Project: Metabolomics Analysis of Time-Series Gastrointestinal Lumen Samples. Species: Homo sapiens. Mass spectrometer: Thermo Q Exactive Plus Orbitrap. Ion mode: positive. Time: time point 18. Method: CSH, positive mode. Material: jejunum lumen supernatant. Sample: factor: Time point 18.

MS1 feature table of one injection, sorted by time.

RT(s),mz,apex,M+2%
514,480.8426,9.0e4,-
515,214.1164,1.6e5,-
515,448.3522,1.1e5,-
515,734.8264,9.4e4,-
515,588.8216,9.3e4,-
515,159.0272,1.4e5,-
515,278.2493,9.1e4,-
515,125.1078,5.3e5,-
515,430.2452,4.0e5,-
516,178.1234,1.1e5,-
517,214.1131,1.8e5,-
518,239.1497,1.3e5,-
518,227.9562,9.3e4,-
519,264.9296,1.0e5,-
519,241.2230,9.3e4,-
520,432.2411,9.1e4,-
521,181.1704,9.9e4,-
521,220.1689,1.1e5,-
522,214.0680,2.4e5,-
522,214.1165,1.7e5,-
522,786.8428,1.1e5,-
522,410.8578,2.0e5,-
522,215.1058,1.3e5,-
522,319.2451,1.0e5,-
523,492.8865,1.0e5,-
524,157.9922,9.0e4,-
524,268.2280,9.7e4,-
525,196.1824,1.7e5,-
525,214.1434,2.9e5,-
525,213.2289,1.8e5,-
525,388.3437,9.1e4,-
526,214.1134,2.4e5,-
526,178.1345,1.2e5,-
526,718.8557,1.1e5,-
526,196.1567,9.6e4,-
526,804.5503,4.6e5,-
526,304.2623,1.5e5,-
526,602.8624,1.4e5,-
526,469.3305,1.3e5,-
526,708.8260,9.2e4,-
527,284.9115,1.3e5,-
527,228.1970,1.0e5,-
527,214.1097,3.1e5,-
527,160.0317,9.5e4,-
528,232.1150,1.1e5,-
528,167.0346,9.1e4,-
528,237.0768,1.8e5,-
529,214.0680,2.1e5,-
529,626.3514,1.3e5,-
529,524.8455,1.3e5,-
529,802.8142,9.7e4,-
530,214.1445,5.6e5,-
530,196.1189,9.6e4,-
530,401.3752,9.1e4,-
531,214.1161,1.4e5,-
531,456.8583,9.1e4,-
532,198.1966,1.4e5,-
532,196.1211,1.1e5,-
533,394.2947,9.5e4,-
533,198.1352,9.3e4,-
534,124.0874,1.1e5,-
534,196.1598,1.7e5,-
534,666.8383,1.1e5,-
534,310.2388,9.3e4,-
535,156.1390,9.3e4,-
536,158.0199,1.5e5,-
536,186.0451,9.2e4,-
536,178.1345,1.2e5,-
537,140.9975,1.2e5,-
537,233.1234,9.8e4,-
537,214.1095,3.2e5,-
537,214.0679,1.8e5,-
537,644.8512,1.3e5,-
538,140.0688,1.1e5,-
538,157.0841,1.0e5,-
538,319.2452,9.5e4,-
539,196.1602,1.6e5,-
539,196.1623,1.4e5,-
540,449.1557,1.1e5,-
540,360.3251,1.1e5,-
540,140.1270,9.8e4,-
540,196.2221,9.7e4,-
540,284.2961,9.1e4,-
541,140.9978,9.5e4,-
541,213.2286,1.6e5,-
541,198.1967,1.4e5,-
542,533.5285,2.2e5,-
542,490.8717,1.4e5,-
542,158.0355,1.3e5,-
542,152.9477,9.3e4,-
543,385.3805,1.3e5,-
543,256.0474,1.0e5,-
543,278.2492,9.3e4,-
543,214.1062,5.5e5,-
543,157.9917,9.4e4,-
544,805.5528,1.3e5,-
544,199.1815,9.4e4,-
545,198.1775,3.2e5,-
545,196.1623,1.4e5,-
545,164.1369,1.1e5,-
545,214.0643,1.6e5,-
545,489.8939,9.7e4,-
546,196.1811,1.7e5,-
546,213.2284,1.5e5,-
546,140.0688,1.2e5,-
546,178.1234,1.2e5,-
546,342.8701,1.1e5,-
546,214.0713,3.9e5,-
547,760.8244,1.0e5,-
547,301.1493,9.5e4,-
547,195.1865,1.8e5,-
547,469.3308,1.6e5,-
547,236.1685,1.5e5,-
547,478.8456,1.4e5,-
548,336.2314,1.1e5,-
548,416.3749,1.1e5,-
548,431.2397,1.1e5,-
548,228.2336,1.0e5,-
548,187.1270,1.0e5,-
548,534.4537,9.3e4,-
549,214.1445,4.6e5,-
549,492.8862,9.7e4,-
550,214.9572,2.0e5,-
550,381.3000,1.1e5,-
550,180.1602,1.2e5,-
551,196.1809,1.5e5,-
551,734.8268,1.2e5,-
551,196.2199,1.1e5,-
551,214.0602,1.0e5,-
552,125.9867,1.3e5,-
552,214.1131,2.4e5,-
552,140.9979,1.1e5,-
554,760.8249,1.0e5,-
554,214.0532,9.3e4,-
554,196.1599,1.6e5,-
554,448.3522,9.8e4,-
555,214.1216,9.2e4,-
555,566.8910,1.6e5,-
555,214.0644,2.0e5,-
555,548.8306,1.0e5,-
555,844.8031,1.0e5,-
556,214.0613,1.1e5,-
556,215.1058,1.2e5,-
557,332.2212,1.0e5,-
557,268.2280,9.7e4,-
558,310.2387,1.1e5,-
558,183.1946,1.1e5,-
558,186.0448,1.1e5,-
559,172.1340,1.2e5,-
559,198.9575,1.1e5,-
559,592.8337,9.0e4,-
559,237.0766,1.6e5,-
560,456.8579,1.0e5,-
560,214.1505,5.9e5,-
560,159.0272,1.7e5,-
561,297.2632,1.5e5,-
561,339.3466,1.3e5,-
561,712.8380,9.2e4,-
562,350.2315,1.1e5,-
562,220.0519,1.9e5,-
562,214.1260,9.4e4,-
564,214.1445,4.6e5,-
564,228.2337,9.5e4,-
564,456.8583,9.3e4,-
565,132.1388,9.4e4,-
566,422.3281,1.2e5,-
566,158.0631,9.4e4,-
566,214.1167,1.3e5,-
566,449.1560,1.1e5,-
566,221.0442,9.7e4,-
566,489.8945,9.3e4,-
566,213.1919,1.1e5,-
566,239.1496,9.1e4,-
567,786.8427,1.3e5,-
567,682.8092,9.2e4,-
568,381.2995,1.5e5,-
569,257.1693,1.0e5,-
569,199.1838,9.0e4,-
569,196.1599,1.8e5,-
569,626.3509,1.4e5,-
570,264.9299,9.4e4,-
570,218.0853,2.0e5,-
570,210.0593,1.4e5,-
570,332.2214,9.6e4,-
570,481.2555,9.0e4,-
571,167.0347,1.1e5,-
571,178.1235,9.8e4,-
571,196.1624,1.3e5,-
571,880.7206,1.0e5,-
571,854.8301,9.3e4,-
572,592.8338,9.4e4,-
572,881.7251,9.2e4,-
573,885.6769,2.5e5,-
573,214.0680,1.6e5,-
574,214.1508,4.8e5,-
574,744.8547,1.4e5,-
574,213.2329,9.7e4,-
574,214.1097,2.7e5,-
575,125.1079,5.5e5,-
575,841.8050,3.4e5,-
